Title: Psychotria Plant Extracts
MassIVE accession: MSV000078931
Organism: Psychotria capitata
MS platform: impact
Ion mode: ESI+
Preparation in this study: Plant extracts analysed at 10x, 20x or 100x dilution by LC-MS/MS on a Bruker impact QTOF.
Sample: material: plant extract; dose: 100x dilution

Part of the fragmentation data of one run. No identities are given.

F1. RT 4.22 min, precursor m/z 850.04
mz,intensity
809.01,214
808.00,999
696.96,102
696.01,127
693.99,91
676.99,108
675.98,262
583.95,97
563.96,174
557.99,93
451.95,95
345.90,119
319.95,106
256.97,197
228.93,121
175.99,99
173.99,110
155.99,106

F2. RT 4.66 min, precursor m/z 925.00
mz,intensity
923.01,321
922.01,999
789.99,87
677.97,107

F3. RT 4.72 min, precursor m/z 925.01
mz,intensity
923.01,427
922.01,999
789.99,112
677.97,112
565.96,60
454.93,42

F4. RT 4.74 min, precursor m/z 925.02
mz,intensity
923.01,457
922.01,999
789.99,91
677.97,107
565.96,43

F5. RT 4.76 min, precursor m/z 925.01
mz,intensity
923.01,341
922.01,999
789.99,123
678.96,56
677.98,74
565.96,49
453.94,42

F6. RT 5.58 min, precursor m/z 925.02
mz,intensity
923.01,316
922.01,999
791.00,51
789.99,121
677.98,101
321.93,52

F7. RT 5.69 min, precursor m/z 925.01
mz,intensity
923.01,339
922.01,999
789.99,74
677.97,109
565.96,50

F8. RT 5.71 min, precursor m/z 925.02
mz,intensity
923.01,415
922.01,999
789.98,146
677.98,119
565.96,43

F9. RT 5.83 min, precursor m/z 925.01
mz,intensity
923.01,397
922.01,999
790.99,41
789.98,144
677.97,93
321.93,42

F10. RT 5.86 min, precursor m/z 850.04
mz,intensity
809.08,100
808.99,145
808.00,999
675.99,97
636.98,93
623.24,93
589.47,93
577.48,95
563.98,97
502.01,104
490.93,100
482.97,93
390.00,93
309.22,118
299.93,108
288.00,91
267.01,91
237.94,91

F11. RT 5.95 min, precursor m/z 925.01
mz,intensity
923.01,421
922.01,999
789.99,71
677.97,97
565.96,42

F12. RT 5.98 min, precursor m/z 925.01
mz,intensity
923.01,370
922.01,999
790.99,42
789.99,175
677.97,159
565.96,42

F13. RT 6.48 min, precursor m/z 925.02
mz,intensity
923.01,428
922.01,999
789.99,108
678.97,70
677.98,88
565.96,74

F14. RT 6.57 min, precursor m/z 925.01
mz,intensity
923.01,336
922.01,999
789.99,154
677.98,82

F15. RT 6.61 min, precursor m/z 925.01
mz,intensity
923.01,390
922.01,999
791.00,47
789.99,110
677.98,86
565.96,62

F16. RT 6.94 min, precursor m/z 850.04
mz,intensity
809.01,123
808.00,999
676.98,102
675.98,201
554.08,102
543.96,155
502.42,132
471.94,109
461.98,113
453.00,155
419.93,118
412.94,99
343.94,104
340.93,116
331.11,106
327.41,153
239.08,116
210.92,106

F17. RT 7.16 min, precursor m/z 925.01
mz,intensity
923.02,388
922.01,999
789.99,106
677.98,88

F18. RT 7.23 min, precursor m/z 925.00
mz,intensity
923.01,328
922.01,999
790.99,43
789.99,115
677.98,78
565.96,45

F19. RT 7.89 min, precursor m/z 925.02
mz,intensity
923.01,460
922.01,999
790.99,58
789.98,135
677.97,100
565.97,88

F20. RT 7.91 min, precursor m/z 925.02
mz,intensity
923.01,480
922.01,999
791.00,49
789.99,109
677.97,96
565.96,43

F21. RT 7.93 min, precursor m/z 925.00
mz,intensity
923.01,360
922.01,999
789.99,200
677.97,94
565.96,61

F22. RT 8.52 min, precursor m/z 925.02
mz,intensity
923.01,434
922.01,999
789.99,132
678.98,43
677.98,125
565.97,51
321.93,43

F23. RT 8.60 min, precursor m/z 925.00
mz,intensity
923.01,357
922.01,999
791.00,47
789.99,144
678.98,50
677.98,159
566.95,41
565.96,45

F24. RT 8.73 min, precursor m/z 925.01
mz,intensity
923.01,440
922.01,999
790.99,48
789.99,104
677.98,128
565.96,70
545.96,42
453.95,52

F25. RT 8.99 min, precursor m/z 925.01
mz,intensity
923.01,357
922.01,999
789.99,110
678.97,45
677.97,124
565.97,71
453.95,46

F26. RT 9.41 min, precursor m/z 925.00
mz,intensity
923.01,457
922.01,999
789.98,131
678.98,57
677.98,95
565.96,69
321.93,47
250.91,41

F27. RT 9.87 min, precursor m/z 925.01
mz,intensity
923.01,532
922.01,999
790.99,49
789.99,122
677.98,111
565.96,89
545.96,41
321.93,51

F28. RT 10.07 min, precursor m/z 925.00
mz,intensity
923.01,451
922.01,999
790.99,86
789.99,137
677.98,133
565.96,45

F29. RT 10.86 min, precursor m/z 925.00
mz,intensity
923.01,354
922.01,999
790.99,50
789.99,146
677.98,75
565.96,91
433.94,48
321.94,60

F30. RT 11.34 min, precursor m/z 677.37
mz,intensity
677.37,999
677.24,55
657.88,59
616.95,60
611.57,61
517.75,67
517.33,120
516.32,100
516.17,64
515.32,372
512.34,56
474.85,54
417.78,55
334.91,55
318.37,64
303.98,57
298.09,54
147.16,57

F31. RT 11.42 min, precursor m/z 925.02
mz,intensity
923.01,512
922.01,999
791.00,78
789.99,178
678.97,49
677.97,100
657.96,42
565.95,46
545.95,44
453.95,55

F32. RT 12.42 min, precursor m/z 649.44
mz,intensity
649.45,999
649.33,59
632.76,55
504.70,54
504.42,62
486.95,66
475.11,54
459.85,57
381.29,57
367.09,57
363.17,59
362.91,53
237.10,55
219.18,53
212.15,63
200.95,59
118.26,61
95.09,80

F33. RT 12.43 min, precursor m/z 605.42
mz,intensity
605.42,999
605.28,75
589.27,48
548.81,51
540.32,58
489.15,46
460.88,53
457.18,46
431.07,49
418.32,48
355.67,75
335.47,65
314.89,50
225.00,51
221.16,48
194.07,61
186.99,48
128.95,62

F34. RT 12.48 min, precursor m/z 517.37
mz,intensity
517.44,75
517.37,999
515.40,54
459.32,61
342.86,88
333.16,67
322.76,51
292.25,66
289.94,75
276.23,70
233.95,88
211.20,70
200.95,66
174.08,51
162.95,60
136.18,63
134.69,54
129.98,67

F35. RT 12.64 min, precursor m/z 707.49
mz,intensity
707.49,999
707.39,83
677.42,79
667.19,105
641.41,95
579.77,99
518.34,79
504.49,95
439.13,89
410.82,87
371.17,129
362.93,79
342.78,79
293.03,77
226.95,129
164.93,91
135.12,79
128.88,93

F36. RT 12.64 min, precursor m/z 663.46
mz,intensity
663.46,999
663.17,82
630.36,121
625.50,82
576.50,99
574.64,97
421.23,84
412.31,76
395.40,76
390.83,84
377.33,74
352.91,99
322.12,88
308.92,76
306.89,72
224.10,78
188.12,109
175.03,99

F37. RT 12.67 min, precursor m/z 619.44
mz,intensity
619.72,31
619.66,31
619.44,999
617.12,31
613.94,30
609.47,31
608.28,31
578.66,33
550.54,33
479.27,30
440.89,32
348.95,30
327.18,39
305.16,36
268.94,32
239.22,29
230.93,32
158.97,73

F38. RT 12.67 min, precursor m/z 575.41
mz,intensity
575.41,999
557.36,46
556.29,52
553.24,45
542.53,43
533.67,48
511.28,43
503.10,47
499.84,59
494.29,45
473.91,46
412.09,53
408.87,56
294.37,56
275.12,45
265.17,43
158.96,54
128.95,46

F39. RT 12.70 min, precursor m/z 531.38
mz,intensity
531.39,999
531.29,46
531.15,29
529.41,26
501.41,23
433.97,30
427.57,27
422.25,28
367.46,27
363.38,24
349.28,25
325.21,23
316.24,25
273.22,22
272.68,22
238.17,25
207.65,21
151.08,32

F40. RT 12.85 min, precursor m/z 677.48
mz,intensity
677.48,999
597.44,60
548.01,59
483.49,76
452.83,62
406.20,70
380.88,75
374.31,63
354.84,70
341.02,60
339.17,67
336.82,63
313.93,63
293.54,63
226.95,76
209.50,75
200.95,133
105.59,63

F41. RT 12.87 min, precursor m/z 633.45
mz,intensity
633.45,999
622.40,63
609.05,57
599.39,102
581.23,60
453.19,53
363.91,53
361.80,56
346.79,63
337.02,56
305.13,57
252.88,72
227.96,63
227.00,53
226.95,376
158.96,372
145.58,111
105.01,56

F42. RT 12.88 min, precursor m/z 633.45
mz,intensity
633.45,999
598.39,67
551.27,76
493.03,56
491.32,57
456.24,66
431.80,86
303.15,75
295.10,62
272.63,62
264.93,62
228.96,82
226.95,376
226.72,76
221.97,70
219.18,69
184.90,65
158.96,367

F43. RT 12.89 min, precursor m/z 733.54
mz,intensity
733.55,999
732.01,135
731.13,89
730.99,110
623.55,86
598.65,97
477.30,84
443.33,84
362.92,141
326.22,124
325.21,240
321.87,91
312.17,86
257.12,84
227.95,93
226.95,266
203.91,93
158.96,162

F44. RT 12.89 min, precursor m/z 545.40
mz,intensity
545.52,79
545.48,56
545.40,999
543.84,57
543.33,63
537.84,43
537.09,39
487.42,47
441.91,51
427.18,41
413.56,38
394.30,39
366.89,44
363.03,43
350.76,48
340.18,73
252.90,52
156.18,50

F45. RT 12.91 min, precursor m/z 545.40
mz,intensity
545.52,31
545.40,999
543.68,25
539.89,25
409.30,28
408.50,26
379.45,26
367.76,25
356.23,29
325.21,32
319.22,24
302.66,25
285.52,24
279.28,27
252.26,31
236.02,28
154.96,27
147.10,28

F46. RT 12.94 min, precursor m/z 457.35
mz,intensity
457.70,22
457.35,999
407.27,24
403.41,22
402.26,22
402.14,21
378.31,19
371.47,26
360.05,19
255.38,21
225.17,20
219.18,25
210.90,28
205.05,21
184.90,21
163.93,31
143.97,22
111.27,20

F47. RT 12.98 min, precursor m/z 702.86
mz,intensity
700.96,85
671.43,97
669.97,83
669.48,158
513.46,81
475.96,81
436.21,108
430.92,151
400.22,106
399.20,141
362.94,180
362.91,141
294.94,95
226.95,999
216.39,83
208.10,85
158.96,858
99.85,79

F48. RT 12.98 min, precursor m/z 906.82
mz,intensity
876.01,80
560.26,100
439.21,97
431.92,90
430.91,229
363.94,78
362.92,226
294.93,93
265.96,78
226.95,999
185.46,85
168.39,92
166.53,81
158.96,224
144.92,76
144.54,81
143.79,83
120.26,95

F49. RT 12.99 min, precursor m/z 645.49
mz,intensity
645.63,103
645.49,999
645.39,110
643.49,125
642.93,82
642.45,80
577.30,97
487.64,91
417.30,91
406.92,87
371.16,232
362.92,80
355.89,78
200.94,80
161.09,85
155.07,114
140.96,89
119.17,87

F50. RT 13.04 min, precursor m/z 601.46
mz,intensity
601.59,132
601.47,999
598.41,124
581.96,122
531.25,134
525.15,114
415.83,119
408.47,99
356.55,99
226.96,211
219.17,99
218.08,119
191.03,117
177.13,142
175.10,99
158.96,186
138.09,114
128.95,102

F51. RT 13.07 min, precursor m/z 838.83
mz,intensity
836.02,94
758.45,71
633.53,72
566.88,102
491.38,82
487.94,77
435.25,71
432.92,83
430.91,497
362.92,373
294.94,178
266.95,75
228.95,148
226.95,999
214.91,71
189.45,83
158.97,200
109.04,69

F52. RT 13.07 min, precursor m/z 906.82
mz,intensity
566.90,143
431.91,85
430.91,139
417.91,89
372.17,85
362.92,327
294.94,248
290.13,89
265.96,93
227.96,89
226.95,999
215.07,105
164.27,83
158.99,83
158.96,292
134.12,108
132.40,85
113.69,87

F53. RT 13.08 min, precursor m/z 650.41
mz,intensity
650.40,280
648.47,527
648.41,126
647.47,999
647.06,81
585.37,95
584.89,95
579.29,114
430.97,106
415.25,100
399.22,100
378.93,85
303.23,81
239.96,85
233.07,93
226.95,187
174.94,81
106.95,97

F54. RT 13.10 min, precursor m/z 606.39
mz,intensity
606.40,999
604.88,88
604.45,825
603.45,768
602.48,86
581.54,86
566.33,98
429.29,86
411.52,84
392.99,104
301.20,90
297.24,82
288.09,82
265.96,175
247.17,96
226.95,144
161.00,82
128.95,92

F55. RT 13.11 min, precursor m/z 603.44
mz,intensity
603.44,999
601.56,98
601.44,126
543.36,68
518.47,62
515.35,59
417.19,59
389.18,71
333.24,68
270.74,62
267.20,64
225.12,78
225.04,83
215.07,61
198.96,62
193.09,56
179.00,75
152.60,78

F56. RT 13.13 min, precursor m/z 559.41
mz,intensity
559.52,93
559.42,999
557.59,58
557.43,161
537.10,56
435.24,58
397.40,65
390.14,52
359.21,53
321.07,48
302.21,120
301.21,102
275.17,52
256.43,48
233.42,51
226.96,53
200.95,57
147.67,53

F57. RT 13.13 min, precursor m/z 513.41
mz,intensity
513.41,999
513.23,88
482.29,120
474.11,112
443.34,115
395.26,88
381.06,99
367.20,107
347.34,96
312.22,101
307.18,136
298.91,96
286.86,109
201.09,85
176.94,85
158.96,85
135.01,112
107.96,85

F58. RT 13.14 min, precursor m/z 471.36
mz,intensity
471.37,999
469.38,169
468.98,47
468.79,53
447.63,44
419.33,49
333.26,41
329.17,39
316.50,47
315.12,44
305.11,57
242.43,44
191.08,41
181.40,61
172.12,91
158.97,40
123.69,56
116.05,40

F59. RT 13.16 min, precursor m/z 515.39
mz,intensity
515.39,999
513.40,304
490.29,84
488.83,67
477.31,72
446.12,57
429.29,62
311.11,107
289.68,67
282.34,58
272.97,57
254.96,84
245.03,55
216.69,86
198.29,89
188.06,74
171.27,72
158.96,156

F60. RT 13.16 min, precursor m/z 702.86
mz,intensity
700.95,103
623.41,107
503.24,100
362.92,150
299.19,105
294.94,96
226.95,999
223.06,100
223.01,117
222.20,109
221.08,96
202.43,98
187.84,98
158.96,441
135.42,103
128.91,113
97.58,103
96.30,103

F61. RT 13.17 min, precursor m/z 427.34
mz,intensity
427.34,999
425.36,91
423.03,60
404.29,53
395.67,41
364.32,48
360.16,41
311.29,74
280.44,54
252.22,50
231.23,45
219.13,42
196.97,40
196.94,47
184.89,82
158.96,51
140.51,48
126.84,43

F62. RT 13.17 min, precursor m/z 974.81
mz,intensity
702.87,99
566.89,112
501.36,91
474.88,102
430.91,262
362.93,251
329.02,101
301.21,97
294.94,183
281.95,91
265.96,84
255.91,97
242.94,90
230.93,84
228.96,91
226.95,999
207.06,99
158.96,214

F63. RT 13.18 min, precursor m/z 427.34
mz,intensity
427.57,66
427.34,999
425.35,225
377.25,80
357.14,65
349.77,53
331.66,78
261.20,78
235.08,74
232.64,69
229.15,104
226.94,53
198.30,68
170.78,60
166.12,78
158.96,63
149.05,81
146.11,77

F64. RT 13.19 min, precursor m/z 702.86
mz,intensity
622.75,87
590.37,76
494.97,96
430.94,81
362.79,81
299.06,77
294.95,162
294.89,76
294.85,79
265.95,83
228.17,77
226.95,999
161.02,91
158.96,652
156.14,94
134.34,98
124.36,89
123.11,85

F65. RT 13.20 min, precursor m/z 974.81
mz,intensity
906.80,115
904.04,102
770.84,125
589.91,85
564.85,87
431.91,189
430.91,279
367.07,96
362.92,512
324.03,92
294.98,96
294.94,152
265.97,106
226.95,999
200.66,119
197.98,106
158.96,252
146.48,102

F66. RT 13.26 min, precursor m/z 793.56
mz,intensity
793.88,111
793.56,999
793.44,105
790.55,116
769.12,108
757.03,113
756.53,142
543.44,127
456.86,127
371.16,108
321.90,111
265.98,108
252.88,148
227.96,134
216.93,124
200.96,127
158.96,306
129.99,121

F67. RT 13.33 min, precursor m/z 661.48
mz,intensity
661.49,999
573.95,80
560.47,88
523.35,84
505.22,84
485.20,102
484.21,86
457.34,78
441.36,84
424.79,96
388.85,137
387.18,96
362.93,78
321.86,100
271.90,80
252.91,96
199.91,82
167.58,104

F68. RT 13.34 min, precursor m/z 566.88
mz,intensity
566.62,95
565.38,64
564.59,67
564.31,64
548.86,87
320.86,65
310.32,87
283.29,149
282.27,99
253.07,72
226.95,999
207.25,90
191.03,64
163.76,72
159.97,64
158.96,985
133.10,64
113.75,67

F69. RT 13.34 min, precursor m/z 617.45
mz,intensity
617.46,999
617.36,99
617.16,75
615.56,99
615.13,187
524.92,71
509.03,73
508.59,99
470.39,85
441.32,80
419.95,71
416.82,80
343.14,78
329.24,78
279.17,73
226.95,117
158.97,75
125.22,73

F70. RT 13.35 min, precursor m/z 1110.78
mz,intensity
1065.65,90
889.38,116
769.53,92
703.86,112
566.89,200
498.90,184
497.24,99
430.91,518
422.10,101
364.92,114
363.94,94
362.92,303
294.94,145
227.96,193
226.95,999
158.96,164
111.90,89
108.55,89

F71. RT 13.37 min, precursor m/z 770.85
mz,intensity
703.51,73
498.90,138
431.92,105
430.91,105
369.19,61
362.93,244
329.23,63
294.94,118
254.95,62
227.95,128
226.95,999
200.95,61
184.88,73
158.97,449
149.33,77
141.79,61
132.39,78
121.34,87

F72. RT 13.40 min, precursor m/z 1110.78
mz,intensity
770.87,105
702.87,86
634.86,127
566.90,168
556.85,84
498.90,196
431.91,140
430.91,351
364.94,86
362.93,388
318.21,93
294.95,194
289.54,84
226.95,999
207.40,80
165.75,77
158.96,117
155.10,77

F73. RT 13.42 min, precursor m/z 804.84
mz,intensity
738.05,144
702.88,156
635.74,127
498.90,202
430.91,210
422.87,110
362.92,154
355.07,107
304.89,122
303.93,107
265.96,129
226.95,999
196.13,132
191.56,119
171.20,115
158.96,229
122.02,127
106.37,154

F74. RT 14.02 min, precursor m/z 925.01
mz,intensity
923.01,414
922.01,999
790.99,41
789.99,101
678.97,42
677.97,86
565.96,68
321.93,57
